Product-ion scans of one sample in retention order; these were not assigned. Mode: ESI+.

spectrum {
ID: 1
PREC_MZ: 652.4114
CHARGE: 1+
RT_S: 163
184.071 (int. 100)
652.416 (int. 52)
177.114 (int. 48)
208.122 (int. 37)
553.691 (int. 16)
512.792 (int. 12)
183.968 (int. 11)
270.800 (int. 5)
636.382 (int. 4)
635.400 (int. 4)
}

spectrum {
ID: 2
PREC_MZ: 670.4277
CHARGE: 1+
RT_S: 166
184.072 (int. 100)
670.424 (int. 34)
652.413 (int. 20)
482.356 (int. 9)
173.055 (int. 9)
653.430 (int. 7)
104.106 (int. 7)
}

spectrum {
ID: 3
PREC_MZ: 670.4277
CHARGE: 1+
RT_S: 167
184.073 (int. 100)
670.430 (int. 59)
653.423 (int. 15)
482.358 (int. 14)
104.106 (int. 14)
594.670 (int. 14)
652.418 (int. 7)
323.182 (int. 5)
613.719 (int. 4)
432.281 (int. 4)
}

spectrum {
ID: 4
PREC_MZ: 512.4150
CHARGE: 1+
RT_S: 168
89.058 (int. 100)
55.056 (int. 54)
495.383 (int. 52)
133.085 (int. 49)
327.198 (int. 46)
184.073 (int. 39)
177.112 (int. 35)
134.089 (int. 33)
83.085 (int. 28)
174.027 (int. 25)
57.069 (int. 25)
340.161 (int. 24)
309.184 (int. 23)
426.835 (int. 23)
395.820 (int. 22)
466.796 (int. 22)
239.145 (int. 17)
263.107 (int. 15)
377.207 (int. 8)
496.390 (int. 7)
494.804 (int. 3)
}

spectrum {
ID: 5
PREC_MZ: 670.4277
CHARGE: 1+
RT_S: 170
184.073 (int. 100)
86.096 (int. 39)
87.093 (int. 15)
124.998 (int. 15)
80.974 (int. 12)
167.033 (int. 5)
}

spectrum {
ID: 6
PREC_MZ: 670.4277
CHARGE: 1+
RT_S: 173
184.072 (int. 100)
670.426 (int. 52)
652.430 (int. 16)
170.096 (int. 13)
641.696 (int. 9)
365.163 (int. 6)
482.369 (int. 5)
}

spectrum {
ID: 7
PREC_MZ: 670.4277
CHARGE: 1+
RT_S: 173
184.073 (int. 100)
58.959 (int. 23)
583.129 (int. 16)
240.098 (int. 15)
124.998 (int. 15)
324.140 (int. 11)
86.097 (int. 8)
185.076 (int. 7)
465.222 (int. 6)
357.100 (int. 3)
}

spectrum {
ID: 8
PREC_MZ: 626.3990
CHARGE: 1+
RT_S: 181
626.402 (int. 100)
596.735 (int. 34)
184.071 (int. 32)
540.257 (int. 28)
221.136 (int. 22)
71.086 (int. 18)
553.306 (int. 14)
503.297 (int. 6)
596.806 (int. 2)
}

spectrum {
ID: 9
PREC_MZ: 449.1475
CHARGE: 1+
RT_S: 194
393.087 (int. 100)
184.073 (int. 21)
337.021 (int. 20)
449.143 (int. 14)
394.089 (int. 12)
105.068 (int. 11)
89.060 (int. 9)
260.993 (int. 9)
395.097 (int. 8)
159.077 (int. 8)
57.068 (int. 8)
148.119 (int. 8)
205.053 (int. 7)
185.131 (int. 5)
318.859 (int. 5)
359.824 (int. 4)
246.863 (int. 4)
413.226 (int. 4)
147.114 (int. 4)
151.077 (int. 4)
91.058 (int. 3)
}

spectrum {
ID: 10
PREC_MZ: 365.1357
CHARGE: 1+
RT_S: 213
365.138 (int. 100)
95.084 (int. 15)
177.111 (int. 13)
86.097 (int. 11)
213.115 (int. 8)
184.073 (int. 7)
259.135 (int. 6)
305.152 (int. 6)
126.052 (int. 6)
165.096 (int. 5)
347.836 (int. 4)
293.207 (int. 3)
268.879 (int. 1)
}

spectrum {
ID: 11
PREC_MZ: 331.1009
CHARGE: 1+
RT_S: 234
331.099 (int. 100)
149.059 (int. 33)
192.108 (int. 30)
275.042 (int. 24)
268.881 (int. 24)
172.119 (int. 22)
185.135 (int. 17)
313.220 (int. 15)
88.020 (int. 14)
251.184 (int. 14)
286.923 (int. 13)
254.247 (int. 11)
263.165 (int. 11)
294.876 (int. 11)
270.956 (int. 3)
278.955 (int. 2)
}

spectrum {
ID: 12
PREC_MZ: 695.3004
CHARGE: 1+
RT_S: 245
359.145 (int. 100)
184.073 (int. 60)
360.142 (int. 39)
62.982 (int. 31)
86.094 (int. 30)
149.025 (int. 28)
89.058 (int. 26)
196.073 (int. 21)
295.058 (int. 20)
180.936 (int. 19)
131.083 (int. 9)
}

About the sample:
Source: Tunicata
Instrument: 6545 Q-TOF LC/MS
Preparation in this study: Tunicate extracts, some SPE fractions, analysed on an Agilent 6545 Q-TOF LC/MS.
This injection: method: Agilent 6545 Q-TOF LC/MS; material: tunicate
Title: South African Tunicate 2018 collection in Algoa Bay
